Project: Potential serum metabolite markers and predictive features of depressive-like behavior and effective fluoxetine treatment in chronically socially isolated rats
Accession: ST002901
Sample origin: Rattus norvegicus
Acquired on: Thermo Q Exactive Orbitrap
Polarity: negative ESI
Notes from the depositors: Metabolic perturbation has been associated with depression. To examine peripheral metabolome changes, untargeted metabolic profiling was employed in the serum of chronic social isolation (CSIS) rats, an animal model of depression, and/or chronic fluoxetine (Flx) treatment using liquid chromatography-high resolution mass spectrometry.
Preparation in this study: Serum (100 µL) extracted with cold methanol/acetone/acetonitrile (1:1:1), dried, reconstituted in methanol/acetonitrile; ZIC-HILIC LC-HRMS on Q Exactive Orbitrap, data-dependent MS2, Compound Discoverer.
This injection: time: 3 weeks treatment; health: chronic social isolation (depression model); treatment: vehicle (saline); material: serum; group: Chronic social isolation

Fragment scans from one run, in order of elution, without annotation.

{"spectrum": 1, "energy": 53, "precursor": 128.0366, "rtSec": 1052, "data": [[128.037, 100], [110.015, 50], [124.327, 50], [105.455, 44], [74.109, 43], [99.159, 43], [59.271, 39], [77.598, 39], [52.208, 37], [60.850, 37]]}

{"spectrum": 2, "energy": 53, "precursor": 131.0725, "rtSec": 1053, "data": [[131.073, 100], [85.066, 79], [82.892, 50], [104.881, 47]]}

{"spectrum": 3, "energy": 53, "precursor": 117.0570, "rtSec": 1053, "data": [[99.927, 100], [73.029, 42], [117.057, 41]]}

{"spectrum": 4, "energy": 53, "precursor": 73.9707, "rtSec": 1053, "data": [[63.078, 100]]}

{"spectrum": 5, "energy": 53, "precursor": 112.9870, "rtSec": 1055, "data": [[68.996, 100], [89.752, 4]]}

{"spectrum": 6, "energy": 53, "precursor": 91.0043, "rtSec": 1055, "data": [[80.792, 100], [52.079, 99], [55.704, 94], [57.047, 92], [52.330, 87], [52.325, 86]]}

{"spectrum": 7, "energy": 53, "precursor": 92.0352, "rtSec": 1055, "data": [[92.035, 100], [87.748, 4], [65.491, 4], [55.544, 3]]}

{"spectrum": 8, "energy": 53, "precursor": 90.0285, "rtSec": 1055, "data": [[90.028, 100], [72.017, 5], [60.503, 4], [74.455, 4], [84.158, 4]]}

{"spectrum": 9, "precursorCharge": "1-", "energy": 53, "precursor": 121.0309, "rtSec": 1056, "data": [[121.031, 100], [83.846, 13], [65.862, 13], [78.342, 12], [50.561, 11], [50.226, 10]]}

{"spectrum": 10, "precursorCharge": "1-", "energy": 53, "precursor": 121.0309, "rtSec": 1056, "data": [[61.988, 100], [94.031, 91], [113.565, 45], [62.650, 40], [50.291, 34]]}

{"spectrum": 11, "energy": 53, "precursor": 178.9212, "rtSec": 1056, "data": [[94.529, 100], [62.043, 94], [84.111, 93], [90.725, 89], [78.318, 87], [61.215, 84], [51.184, 79], [65.997, 75]]}

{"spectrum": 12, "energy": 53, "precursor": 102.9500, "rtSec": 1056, "data": [[59.014, 100], [73.030, 38], [57.034, 31]]}

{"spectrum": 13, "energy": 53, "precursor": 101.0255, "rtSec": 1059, "data": [[73.029, 100], [58.029, 66], [59.982, 63], [57.374, 62], [60.351, 62], [52.097, 60]]}

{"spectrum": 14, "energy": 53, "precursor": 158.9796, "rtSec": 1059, "data": [[130.985, 100], [102.990, 98], [149.368, 68], [111.266, 63], [69.307, 61], [108.438, 59], [74.036, 57], [67.270, 51]]}

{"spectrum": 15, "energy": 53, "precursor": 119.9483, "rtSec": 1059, "data": [[61.988, 100], [63.992, 14], [82.106, 13], [62.027, 12]]}

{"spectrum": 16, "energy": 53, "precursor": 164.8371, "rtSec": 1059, "data": [[105.335, 100], [59.992, 84], [96.426, 84], [70.665, 74], [56.396, 73], [66.181, 73], [56.946, 67]]}

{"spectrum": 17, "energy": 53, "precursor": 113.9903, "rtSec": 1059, "data": [[79.809, 100], [106.617, 98], [66.497, 91], [79.979, 89]]}

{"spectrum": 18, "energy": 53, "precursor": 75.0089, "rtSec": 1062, "data": [[75.009, 100], [68.412, 8], [72.820, 8], [53.173, 8]]}

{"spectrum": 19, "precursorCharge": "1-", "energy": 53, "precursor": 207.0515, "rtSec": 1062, "data": [[167.105, 100], [140.160, 94], [130.408, 89], [68.016, 88], [88.796, 80]]}

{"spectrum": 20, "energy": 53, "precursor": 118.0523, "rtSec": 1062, "data": [[72.206, 100], [104.016, 96], [69.368, 89], [81.760, 86], [57.474, 84], [73.384, 83], [94.804, 81]]}

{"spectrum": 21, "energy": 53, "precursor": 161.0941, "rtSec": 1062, "data": [[161.095, 100], [73.030, 47], [159.135, 45], [135.004, 45], [73.099, 37], [52.077, 37], [63.987, 34]]}

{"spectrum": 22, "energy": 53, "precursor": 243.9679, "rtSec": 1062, "data": [[53.386, 100], [58.032, 100], [60.749, 88]]}

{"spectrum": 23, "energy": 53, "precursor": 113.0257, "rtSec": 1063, "data": [[68.996, 100], [91.972, 5]]}

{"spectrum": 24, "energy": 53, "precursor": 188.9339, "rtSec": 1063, "data": [[98.131, 100], [118.671, 90], [166.925, 89], [118.433, 78], [56.260, 77]]}

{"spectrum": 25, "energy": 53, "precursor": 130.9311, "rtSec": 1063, "data": [[85.066, 100], [109.162, 58], [72.436, 56], [119.274, 55], [63.234, 53], [69.216, 46], [75.317, 45], [52.632, 43]]}

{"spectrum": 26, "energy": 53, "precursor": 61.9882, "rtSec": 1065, "data": [[61.988, 100]]}

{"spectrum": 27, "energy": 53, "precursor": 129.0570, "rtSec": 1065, "data": [[84.944, 100], [124.875, 40], [68.054, 35], [91.871, 34]]}

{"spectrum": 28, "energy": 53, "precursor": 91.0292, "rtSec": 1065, "data": [[91.030, 100], [50.055, 42], [61.252, 39], [54.717, 37], [50.676, 35]]}

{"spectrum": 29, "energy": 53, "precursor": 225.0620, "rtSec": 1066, "data": [[89.025, 100], [208.824, 94], [97.400, 66], [63.547, 62], [60.698, 58]]}

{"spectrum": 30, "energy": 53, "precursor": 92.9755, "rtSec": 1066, "data": [[76.415, 100], [63.993, 86], [76.281, 83], [59.440, 75], [54.078, 68]]}
